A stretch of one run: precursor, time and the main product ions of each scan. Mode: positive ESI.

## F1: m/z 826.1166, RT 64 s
188.0703 (44), 189.0732 (6), 205.0976 (19), 206.1049 (3), 622.0295 (100), 623.0328 (14)

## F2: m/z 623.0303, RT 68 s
125.9896 (4), 289.9440 (5), 291.9409 (4), 331.9548 (8), 351.9644 (7), 353.9554 (6), 373.9667 (4), 393.9701 (16), 413.9781 (12), 415.9749 (15), 455.9878 (17), 457.9838 (6), 475.9921 (24), 477.9872 (36), 478.9847 (6), 540.0065 (100), 541.0103 (11), 558.0156 (35), 623.0327 (96)

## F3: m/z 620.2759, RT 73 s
287.9449 (4), 289.9401 (5), 290.9269 (4), 329.9601 (3), 331.9515 (12), 351.9619 (6), 352.9484 (3), 353.9541 (5), 373.9681 (4), 393.9708 (21), 413.9765 (10), 415.9736 (14), 455.9891 (18), 457.9847 (5), 475.9936 (18), 477.9892 (35), 478.9818 (3), 493.9986 (4), 540.0066 (100), 541.0076 (9), 558.0150 (32)

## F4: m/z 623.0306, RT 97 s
269.9351 (4), 289.9444 (8), 329.9557 (4), 331.9546 (10), 333.9502 (5), 351.9615 (7), 353.9566 (6), 393.9715 (24), 395.9639 (4), 413.9782 (13), 415.9733 (15), 455.9888 (18), 457.9841 (8), 475.9958 (23), 477.9905 (42), 478.9870 (9), 540.0064 (100), 541.0099 (10), 558.0167 (32), 623.0333 (99)

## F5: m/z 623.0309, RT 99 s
125.9924 (4), 269.9387 (3), 289.9425 (6), 290.9297 (4), 329.9606 (3), 331.9549 (11), 351.9621 (8), 353.9550 (7), 373.9639 (4), 393.9729 (22), 413.9768 (15), 415.9738 (14), 455.9892 (21), 457.9807 (8), 475.9950 (21), 477.9893 (36), 478.9881 (5), 540.0067 (100), 541.0104 (13), 558.0171 (35), 623.0319 (96)

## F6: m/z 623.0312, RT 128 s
287.9476 (4), 289.9439 (4), 290.9286 (3), 331.9514 (7), 351.9605 (5), 353.9578 (6), 393.9718 (17), 413.9785 (12), 415.9749 (13), 455.9883 (16), 457.9790 (6), 475.9919 (16), 477.9895 (32), 478.9957 (3), 540.0056 (91), 541.0092 (13), 558.0169 (29), 623.0319 (100)

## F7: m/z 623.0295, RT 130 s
269.9395 (4), 331.9547 (10), 351.9617 (4), 393.9711 (17), 413.9753 (14), 415.9743 (10), 455.9857 (18), 457.9839 (5), 475.9948 (18), 477.9873 (31), 478.9863 (4), 540.0059 (93), 541.0053 (10), 558.0159 (28), 623.0317 (100)

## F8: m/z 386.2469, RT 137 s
84.0414 (10), 110.0720 (100), 111.0710 (11), 112.0844 (12), 116.0688 (10), 120.0541 (10), 155.0928 (38), 169.0639 (7), 169.1315 (8), 180.1165 (9), 183.1486 (59), 184.1527 (7), 207.1236 (18), 209.0911 (8), 211.1430 (23), 217.1147 (18), 220.1150 (10), 221.1034 (14), 222.0883 (9), 235.1222 (31), 249.0927 (15), 266.1270 (28), 286.1697 (7), 300.1420 (15), 301.1481 (7), 315.1560 (7), 345.1644 (9), 363.1747 (8)

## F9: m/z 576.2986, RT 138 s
110.0704 (6), 118.0845 (4), 151.0954 (4), 199.1156 (5), 213.0910 (4), 215.1378 (4), 217.1196 (26), 226.1153 (10), 235.1184 (5), 244.0903 (5), 244.1233 (4), 245.1275 (17), 246.1319 (6), 249.1026 (6), 266.1241 (11), 314.1719 (100), 315.1808 (24), 324.1586 (4), 331.1628 (18), 343.1896 (4), 345.1744 (4), 350.2048 (8), 363.1789 (4), 405.7220 (4), 428.2143 (15), 470.2442 (5), 573.3460 (5), 576.3015 (13)

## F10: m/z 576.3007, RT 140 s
155.0925 (5), 183.1518 (3), 203.1035 (8), 213.1219 (10), 217.1183 (19), 226.1173 (4), 229.1174 (3), 229.1505 (3), 235.1190 (5), 244.1320 (4), 245.1303 (10), 249.1005 (3), 252.1749 (3), 266.1241 (11), 267.1344 (3), 314.1704 (100), 315.1696 (12), 331.1664 (5), 350.2040 (6), 363.1769 (7), 419.7184 (4), 420.2134 (4), 428.2184 (12), 429.2125 (4), 468.2396 (3), 573.3087 (7), 576.2982 (8)

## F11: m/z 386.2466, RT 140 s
83.0582 (7), 84.0446 (15), 101.0713 (11), 110.0709 (100), 111.0746 (11), 155.0935 (49), 156.0943 (13), 166.0621 (7), 169.1337 (7), 176.0809 (7), 181.0980 (9), 183.1502 (30), 189.1242 (7), 207.1223 (12), 208.1077 (10), 209.0910 (6), 211.1440 (6), 221.1042 (12), 235.1196 (30), 236.1209 (6), 238.1292 (6), 249.0994 (27), 266.1237 (44), 267.1288 (13), 286.1752 (9), 300.1451 (6), 318.1499 (8), 363.1763 (8)

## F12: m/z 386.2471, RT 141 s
84.0437 (5), 101.0704 (11), 110.0713 (100), 111.0722 (6), 116.0714 (4), 138.0650 (4), 155.0923 (34), 166.0598 (4), 181.0958 (4), 183.1502 (23), 184.1519 (4), 189.1234 (9), 207.1243 (13), 208.1078 (10), 217.1144 (8), 221.1016 (4), 235.1189 (18), 236.1236 (6), 248.1137 (4), 249.0976 (18), 250.1028 (5), 252.1482 (5), 266.1244 (42), 267.1276 (8), 286.1778 (6), 300.1483 (6), 345.1692 (5), 363.1779 (9)

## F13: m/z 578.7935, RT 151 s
147.0759 (6), 187.1096 (5), 195.1116 (5), 199.1105 (5), 201.1253 (6), 217.1196 (100), 218.1256 (16), 227.1217 (6), 229.1563 (8), 231.1001 (5), 235.1192 (6), 243.1272 (4), 244.1327 (9), 249.0980 (4), 267.1287 (6), 314.1722 (53), 315.1764 (7), 331.1572 (7), 332.1527 (6), 363.1815 (6), 376.1884 (5), 428.2216 (5), 429.2166 (6), 469.2018 (6), 574.2977 (4), 574.3347 (4), 576.2845 (6), 577.2759 (13)

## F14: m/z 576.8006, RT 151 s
110.0707 (4), 126.0586 (4), 183.1479 (10), 201.1273 (5), 203.1019 (5), 217.1194 (100), 218.1336 (8), 226.1179 (5), 229.1649 (4), 235.1232 (4), 244.1346 (5), 245.1252 (22), 266.1213 (4), 314.1709 (42), 315.1661 (7), 330.1948 (4), 331.1642 (9), 342.1878 (4), 354.1776 (5), 363.1696 (6), 428.2103 (19), 429.2200 (7), 430.2228 (5), 469.2086 (6), 470.2378 (6), 557.3004 (4), 558.2594 (4), 575.2822 (17)

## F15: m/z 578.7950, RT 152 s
110.0741 (4), 116.0723 (3), 155.0882 (3), 183.1487 (3), 197.1294 (5), 199.1073 (4), 201.1241 (6), 203.1008 (9), 215.1388 (3), 217.1185 (100), 218.1254 (14), 226.1205 (9), 229.1547 (4), 243.1400 (4), 245.1284 (10), 266.1248 (4), 314.1672 (27), 315.1726 (5), 331.1680 (5), 347.1723 (6), 354.1748 (3), 428.2255 (5), 429.2206 (3), 469.2032 (3), 474.2173 (4), 576.2698 (6), 577.2472 (3), 578.7959 (21)

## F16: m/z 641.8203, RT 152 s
147.0820 (5), 177.1156 (6), 197.1316 (7), 210.0673 (8), 211.1503 (7), 217.1206 (38), 235.1168 (6), 244.1267 (18), 269.1059 (24), 270.1126 (11), 271.1075 (7), 300.1239 (7), 313.1599 (7), 314.1713 (100), 315.0958 (6), 315.1730 (14), 316.1678 (6), 332.1301 (7), 333.1458 (6), 385.1772 (6), 397.1688 (11), 398.1098 (7), 398.1474 (6), 524.3108 (7), 548.2187 (5), 593.1890 (6), 631.2704 (12), 640.3074 (7)

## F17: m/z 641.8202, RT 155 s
211.1422 (4), 217.1180 (11), 241.1126 (5), 244.1244 (4), 269.1069 (16), 270.1066 (4), 314.1706 (100), 315.1718 (14), 332.1472 (8), 363.1776 (3), 397.1622 (9), 641.8123 (6)

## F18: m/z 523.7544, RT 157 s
102.0546 (5), 129.1021 (9), 130.0491 (5), 133.0599 (11), 146.0276 (4), 171.1108 (5), 198.1227 (4), 199.1065 (8), 201.1242 (15), 213.1209 (4), 216.1005 (7), 217.1186 (100), 218.1170 (6), 226.1642 (4), 227.0689 (5), 229.1202 (9), 231.0978 (5), 244.0923 (14), 244.1286 (11), 245.0778 (4), 245.1115 (26), 314.1730 (19), 315.1743 (5), 326.1662 (4), 327.1733 (7), 344.1812 (6), 472.2625 (4), 490.2816 (4)

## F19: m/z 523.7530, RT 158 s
84.0457 (3), 129.1025 (5), 133.0604 (8), 199.1101 (10), 201.1213 (13), 203.1044 (4), 214.1176 (3), 217.1175 (100), 218.1221 (10), 229.1186 (12), 230.1220 (3), 244.0926 (10), 244.1298 (13), 245.1125 (26), 246.1183 (3), 314.1697 (13), 315.1768 (5), 327.1976 (5), 344.1792 (4), 358.1596 (4), 443.2113 (4), 490.2839 (4)

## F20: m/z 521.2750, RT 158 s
102.0551 (6), 120.0820 (4), 129.1034 (15), 133.0602 (9), 183.1132 (4), 183.1492 (3), 195.1149 (3), 198.1245 (4), 199.0757 (3), 199.1074 (8), 201.1239 (32), 202.1294 (4), 217.1183 (100), 218.1201 (12), 226.0896 (4), 229.1190 (34), 231.0968 (7), 241.0851 (5), 242.1873 (4), 244.0905 (9), 244.1295 (4), 245.1134 (68), 246.1130 (4), 314.1748 (10), 358.1631 (7), 443.2116 (11), 444.2306 (3)

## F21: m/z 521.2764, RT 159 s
102.0560 (7), 110.0721 (4), 129.1026 (23), 133.0605 (7), 155.0778 (5), 199.1063 (6), 201.1229 (68), 216.0976 (5), 217.1179 (100), 218.1213 (7), 226.1169 (5), 229.1171 (58), 230.1191 (6), 231.0943 (4), 242.1856 (8), 244.0929 (12), 244.1283 (11), 245.1133 (90), 246.1167 (10), 259.0938 (11), 314.1672 (9), 327.1986 (5), 358.1595 (14), 371.2342 (4), 443.2151 (21), 444.2133 (6), 471.2388 (7), 490.2895 (4)

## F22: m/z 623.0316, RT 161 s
289.9425 (5), 331.9527 (6), 351.9597 (7), 393.9716 (18), 413.9759 (9), 415.9751 (12), 455.9882 (12), 457.9854 (5), 475.9962 (16), 477.9887 (31), 478.9955 (5), 540.0052 (72), 541.0109 (9), 558.0155 (23), 623.0309 (100)

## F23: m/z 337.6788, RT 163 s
84.0433 (4), 101.0704 (4), 115.0861 (4), 129.1008 (3), 130.0495 (28), 131.0516 (4), 136.0756 (28), 137.0791 (4), 143.1180 (67), 144.1206 (7), 147.0764 (68), 148.0808 (5), 169.1005 (4), 171.1128 (10), 198.1277 (5), 227.1034 (24), 233.1291 (46), 234.1304 (8), 244.1294 (100), 245.1323 (10), 261.1245 (12), 262.1253 (4), 268.1657 (3)

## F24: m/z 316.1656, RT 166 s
84.0440 (4), 112.0884 (6), 120.0804 (10), 129.1023 (24), 130.0500 (6), 141.1029 (6), 147.0769 (4), 153.0510 (5), 157.1069 (4), 181.1329 (4), 183.1228 (16), 185.0938 (3), 195.0754 (7), 196.0794 (3), 200.1504 (24), 213.0884 (16), 222.1237 (9), 227.1120 (9), 229.1582 (8), 240.1362 (8), 241.1366 (4), 255.1095 (14), 258.1588 (4), 272.1351 (100), 273.1390 (16), 298.1524 (3), 304.1663 (4), 309.1980 (4)

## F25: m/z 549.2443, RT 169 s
101.0701 (5), 147.0767 (8), 183.1500 (11), 211.1447 (13), 213.0863 (3), 215.1410 (5), 227.1014 (4), 229.1546 (60), 230.1579 (7), 241.0833 (7), 244.0901 (3), 244.1291 (100), 258.1087 (7), 261.1244 (3), 310.2109 (6), 343.1992 (6), 351.1265 (4), 355.1269 (4), 369.1395 (8), 438.1612 (3), 463.2563 (3), 483.1792 (3), 484.1656 (4), 493.2647 (4), 500.2152 (4), 501.1995 (4)

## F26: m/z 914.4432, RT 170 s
137.0746 (3), 217.1215 (3), 229.1505 (3), 230.1163 (4), 244.1294 (7), 292.0963 (3), 314.1723 (3), 330.2051 (3), 344.1220 (4), 344.1837 (5), 355.1691 (4), 427.2534 (3), 472.2350 (3), 546.2462 (3), 553.3365 (3), 561.2827 (3), 585.2443 (13), 586.2719 (5), 597.2754 (3), 654.3101 (3), 670.3369 (8), 680.3189 (3), 698.3312 (47), 699.3285 (15), 700.3206 (3), 718.3618 (3), 795.3940 (4), 914.4448 (100)

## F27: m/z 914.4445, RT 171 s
132.1011 (6), 217.1191 (15), 218.1139 (5), 226.1338 (5), 229.1220 (5), 229.1552 (5), 230.1526 (6), 243.1333 (7), 244.1301 (14), 245.0842 (5), 279.1397 (5), 344.1866 (18), 345.1873 (5), 355.1681 (5), 428.2180 (5), 444.2482 (5), 456.2030 (7), 585.2621 (5), 585.3360 (9), 670.3602 (10), 680.3260 (16), 681.3177 (8), 698.3381 (64), 699.3340 (19), 700.3527 (5), 701.3330 (5), 740.2681 (6), 914.4421 (100)

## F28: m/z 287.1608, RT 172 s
84.0861 (6), 86.0991 (4), 98.0580 (5), 109.0754 (4), 110.0772 (5), 112.0865 (29), 113.0677 (10), 116.0712 (26), 120.0818 (18), 121.0823 (5), 127.0861 (32), 152.0839 (7), 154.0980 (7), 155.0821 (26), 156.0622 (5), 157.1059 (4), 169.1072 (49), 170.1111 (12), 179.0959 (4), 180.0813 (4), 186.1347 (81), 187.1387 (8), 197.1040 (25), 214.1312 (100), 215.1336 (17), 217.1353 (19), 235.1135 (4), 277.1334 (5)

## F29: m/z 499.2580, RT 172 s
84.0796 (4), 110.0702 (6), 126.0521 (3), 155.0867 (4), 183.1470 (4), 186.1247 (5), 191.0790 (4), 195.1164 (6), 199.1083 (10), 203.1028 (5), 217.1185 (91), 218.1211 (13), 225.1270 (4), 227.1060 (4), 229.1583 (4), 266.1266 (7), 296.1587 (20), 302.1577 (4), 314.1722 (100), 315.1732 (12), 328.6815 (6), 346.1494 (13), 347.1538 (7), 363.1785 (19), 446.2138 (16), 474.2090 (72), 475.2138 (18), 476.2199 (7)

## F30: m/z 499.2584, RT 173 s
116.0710 (3), 129.1012 (3), 195.1116 (4), 199.1064 (12), 209.0926 (5), 211.1445 (6), 217.1189 (83), 218.1233 (7), 266.1260 (6), 296.1603 (12), 302.1626 (4), 314.1714 (100), 315.1730 (12), 318.1543 (4), 328.6792 (7), 346.1515 (12), 347.1557 (6), 363.1785 (18), 364.1821 (3), 446.2127 (14), 447.2189 (4), 474.2111 (74), 475.2113 (17), 476.2143 (3)

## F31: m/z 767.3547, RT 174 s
195.1111 (18), 227.1020 (22), 230.1126 (14), 246.1462 (14), 261.1186 (11), 283.1412 (13), 284.1273 (13), 296.1235 (25), 296.1620 (22), 314.1686 (10), 324.1552 (100), 325.1563 (13), 340.1878 (11), 358.1716 (54), 359.1719 (23), 393.1718 (22), 394.1825 (12), 396.2110 (10), 437.2292 (42), 438.2523 (11), 494.2290 (25), 522.2181 (78), 523.2307 (19), 554.2838 (12), 569.2963 (64), 570.3004 (22), 607.3075 (13), 635.2963 (34)

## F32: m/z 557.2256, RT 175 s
86.0982 (6), 120.0730 (5), 129.0999 (4), 136.0772 (11), 156.0744 (3), 173.1290 (60), 174.1304 (6), 175.1081 (5), 183.1461 (4), 185.1032 (4), 201.1219 (23), 213.1227 (4), 217.1149 (5), 219.0806 (5), 229.1106 (6), 231.1040 (6), 244.1284 (8), 245.1124 (100), 246.1177 (14), 247.0749 (5), 247.1189 (4), 253.1328 (3), 283.1431 (13), 284.1485 (4), 316.1576 (5), 376.1183 (9), 421.1324 (4), 523.2580 (4)

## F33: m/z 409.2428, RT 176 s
83.0590 (9), 110.0714 (9), 113.0697 (4), 113.1117 (5), 129.1030 (6), 130.0552 (6), 139.1228 (100), 140.1192 (4), 141.1322 (4), 149.1059 (5), 153.1010 (24), 159.0741 (5), 160.0805 (6), 167.1180 (26), 169.1331 (17), 181.0983 (10), 183.1472 (9), 195.1116 (23), 197.1281 (7), 198.1126 (5), 210.1366 (4), 212.1278 (6), 213.0872 (5), 215.1383 (14), 216.1230 (10), 217.1208 (9), 230.1383 (8), 298.1772 (4)

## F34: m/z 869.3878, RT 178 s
227.1035 (12), 296.1239 (15), 296.1604 (15), 324.1571 (87), 340.1873 (10), 348.1745 (17), 349.1754 (6), 393.1790 (15), 409.2476 (11), 413.2077 (7), 428.2149 (14), 437.2355 (21), 455.2420 (7), 494.2294 (16), 522.2192 (100), 523.2177 (31), 607.3141 (19), 608.3134 (6), 617.2887 (7), 635.3029 (57), 636.3099 (17), 637.3129 (7), 670.3411 (29), 671.3218 (30), 672.3273 (13), 850.3866 (8), 851.3989 (7), 869.3966 (7)

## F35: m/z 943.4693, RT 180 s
186.1237 (10), 211.1421 (8), 214.1203 (8), 230.1134 (25), 244.1313 (8), 284.1229 (31), 311.1776 (9), 324.1516 (8), 332.1442 (10), 369.2098 (8), 397.2082 (50), 447.2409 (8), 496.2758 (28), 497.2525 (15), 610.3270 (38), 611.3256 (9), 625.3231 (23), 709.3914 (20), 710.3987 (19), 711.3801 (8), 712.3521 (11), 730.3002 (9), 730.3611 (100), 731.3727 (54), 732.3752 (11), 838.4272 (13), 839.4445 (7), 943.4759 (71)

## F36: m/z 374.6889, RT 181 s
84.0794 (4), 102.0532 (4), 104.0524 (8), 120.0816 (8), 122.0588 (3), 129.1035 (14), 130.0862 (6), 140.0697 (4), 147.1134 (31), 167.0812 (72), 168.0861 (5), 185.0925 (42), 186.0965 (4), 188.0747 (3), 215.0833 (10), 217.1342 (31), 218.1397 (4), 226.1544 (16), 233.0971 (16), 234.0979 (4), 244.1655 (100), 245.1282 (13), 245.1685 (16)

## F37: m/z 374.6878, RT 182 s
84.0805 (4), 102.0555 (5), 104.0521 (6), 120.0802 (6), 129.1025 (12), 130.0856 (9), 140.0708 (5), 147.1127 (30), 148.1152 (3), 167.0814 (75), 168.0836 (4), 185.0917 (47), 186.0957 (4), 188.0738 (3), 215.0871 (4), 217.1335 (33), 218.1354 (3), 226.1548 (19), 233.0952 (19), 244.1664 (100), 245.1301 (12), 245.1668 (12)

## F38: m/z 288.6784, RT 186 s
93.0443 (5), 104.0603 (4), 107.0554 (6), 110.0714 (100), 111.0712 (4), 116.0706 (31), 120.0792 (3), 138.0643 (7), 178.1331 (31), 179.1385 (8), 183.1517 (3), 198.0592 (7), 206.1295 (10), 209.1368 (3), 223.1570 (68), 251.1504 (10), 252.1595 (5)

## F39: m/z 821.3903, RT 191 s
201.1174 (10), 203.1045 (10), 217.1202 (10), 229.1504 (16), 230.1117 (39), 233.1273 (10), 234.1301 (10), 244.1276 (19), 244.1622 (12), 245.1119 (100), 246.1133 (15), 249.1242 (9), 251.1429 (9), 261.1201 (22), 263.1389 (13), 279.1354 (33), 280.1324 (9), 298.1542 (10), 315.1566 (11), 341.1836 (14), 360.1883 (9), 489.2350 (66), 490.2338 (14), 493.2420 (30), 505.2315 (11), 737.3577 (11), 749.3397 (16), 767.3569 (12)

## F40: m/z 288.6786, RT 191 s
95.0591 (3), 110.0708 (100), 111.0742 (7), 116.0701 (27), 138.0673 (3), 178.1345 (44), 179.1360 (8), 206.1303 (3), 223.1556 (42), 224.1581 (5), 251.1504 (18)

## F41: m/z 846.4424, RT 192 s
203.1035 (10), 229.1522 (14), 230.1124 (100), 231.1154 (10), 244.1349 (9), 314.1648 (8), 329.1810 (32), 351.1483 (11), 369.1684 (13), 387.1825 (9), 434.2263 (15), 464.2361 (9), 482.2526 (12), 500.2530 (12), 527.2767 (15), 528.2854 (8), 533.2976 (26), 534.3041 (10), 563.3071 (63), 564.3088 (15), 581.3120 (9), 599.3329 (18), 617.3302 (12), 618.3493 (9), 684.3975 (8), 792.3940 (11), 828.4359 (10), 846.4358 (15)

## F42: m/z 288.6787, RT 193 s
93.0445 (3), 95.0598 (3), 110.0707 (100), 111.0733 (6), 116.0699 (23), 138.0661 (5), 178.1337 (46), 179.1371 (5), 183.1521 (3), 206.1284 (6), 223.1555 (63), 224.1584 (7), 251.1501 (25), 252.1527 (4)

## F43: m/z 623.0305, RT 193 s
229.1534 (9), 230.1107 (4), 244.1284 (4), 331.9560 (6), 341.1797 (3), 342.1811 (4), 351.9608 (5), 353.9568 (3), 393.9716 (13), 413.9761 (9), 415.9753 (8), 455.9860 (15), 457.9814 (6), 475.9918 (12), 477.9887 (29), 540.0056 (74), 541.0118 (9), 558.0163 (23), 623.0328 (100)

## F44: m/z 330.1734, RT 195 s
116.0705 (10), 120.0784 (22), 121.0868 (5), 130.0491 (7), 130.0846 (5), 141.0999 (30), 143.1189 (31), 146.0986 (10), 148.0610 (13), 157.0721 (6), 169.0974 (28), 169.1362 (10), 171.1123 (41), 179.0927 (8), 197.1221 (14), 208.0716 (6), 217.1347 (100), 218.1387 (11), 225.0963 (23), 227.1041 (12), 245.1143 (92), 246.1178 (10), 268.1657 (24), 273.1540 (5), 288.1713 (12), 298.1544 (7), 299.1584 (5), 316.1657 (6)

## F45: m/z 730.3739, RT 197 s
155.0831 (7), 171.1137 (11), 186.1256 (12), 217.1328 (25), 229.1544 (16), 230.1083 (8), 242.1465 (9), 245.1161 (100), 246.1200 (15), 284.1232 (59), 285.1289 (11), 316.1559 (23), 351.2081 (6), 355.1599 (9), 358.2151 (24), 369.2104 (13), 375.2403 (9), 392.1787 (8), 397.2057 (23), 400.2201 (7), 458.2753 (17), 486.2700 (39), 487.2747 (12), 489.2373 (31), 490.2492 (9), 514.2864 (45), 515.2864 (19), 560.2752 (11)

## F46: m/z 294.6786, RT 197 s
84.0793 (6), 95.0598 (34), 116.0745 (8), 120.0807 (10), 122.0716 (100), 122.1049 (9), 123.0822 (5), 130.0692 (6), 131.0502 (5), 137.0744 (5), 147.1128 (6), 148.0995 (5), 150.0671 (11), 154.1452 (5), 160.0888 (6), 161.0541 (6), 167.0913 (18), 173.1305 (6), 190.1379 (10), 193.1046 (11), 201.1056 (7), 201.1317 (5), 202.1093 (8), 218.1275 (10), 227.1204 (6), 235.1566 (89), 236.1594 (9), 263.1513 (44)

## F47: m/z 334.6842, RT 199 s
86.0952 (14), 96.0810 (3), 125.0718 (6), 138.0915 (3), 139.0863 (4), 141.1016 (18), 156.1015 (28), 157.1050 (4), 166.0871 (5), 167.0810 (35), 168.0820 (4), 183.1118 (6), 183.1515 (6), 184.1081 (24), 185.0966 (4), 195.0762 (15), 201.1232 (100), 202.1255 (8), 212.1025 (53), 213.1030 (6), 229.1172 (6), 229.1555 (47), 230.1601 (7), 239.1388 (10), 264.1342 (5), 267.1428 (3), 309.1477 (13), 326.1715 (4)

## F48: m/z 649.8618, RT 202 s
89.0600 (6), 120.0817 (6), 133.0863 (35), 177.1120 (25), 195.1115 (9), 212.1401 (15), 213.0888 (6), 226.1201 (11), 229.1521 (8), 230.1145 (100), 231.1179 (13), 244.1259 (6), 265.1639 (6), 266.1241 (9), 283.1728 (6), 295.1756 (6), 314.1715 (7), 323.1713 (15), 327.2007 (6), 331.1616 (22), 363.1748 (7), 395.2261 (7), 410.1993 (6), 411.1884 (11), 427.2600 (7), 428.2132 (66), 429.2176 (16), 635.3875 (33)

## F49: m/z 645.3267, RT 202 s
120.0813 (44), 155.0910 (21), 183.1511 (24), 195.1131 (33), 209.0930 (27), 212.1414 (21), 216.0958 (19), 217.0814 (27), 217.1325 (28), 226.1188 (31), 230.1133 (20), 235.1215 (20), 244.1306 (19), 245.1290 (20), 256.1458 (23), 266.1244 (36), 278.1476 (21), 284.1407 (20), 296.1638 (22), 314.1325 (21), 323.1714 (30), 331.1603 (29), 340.1328 (58), 343.1969 (21), 363.1793 (30), 428.2151 (100), 429.2155 (19), 447.2178 (21)

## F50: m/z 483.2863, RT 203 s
86.0961 (3), 183.1482 (12), 199.1026 (4), 211.1432 (14), 215.1389 (100), 216.1446 (11), 229.1576 (4), 230.1141 (4), 294.1804 (4), 308.1985 (10), 312.1881 (4), 316.1851 (7), 391.2362 (5), 409.2413 (3), 440.2544 (3)

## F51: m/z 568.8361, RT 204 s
129.1012 (3), 213.0867 (9), 226.1188 (5), 230.1133 (100), 231.1159 (11), 339.2025 (5), 468.2447 (10)

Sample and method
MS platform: maXis
Setting: bioreactor
Treatment: Phenalanocholic acid
Time: 0 h
Dataset: Bile Acid Bioreactor Samples
Keywords: Bile Acids
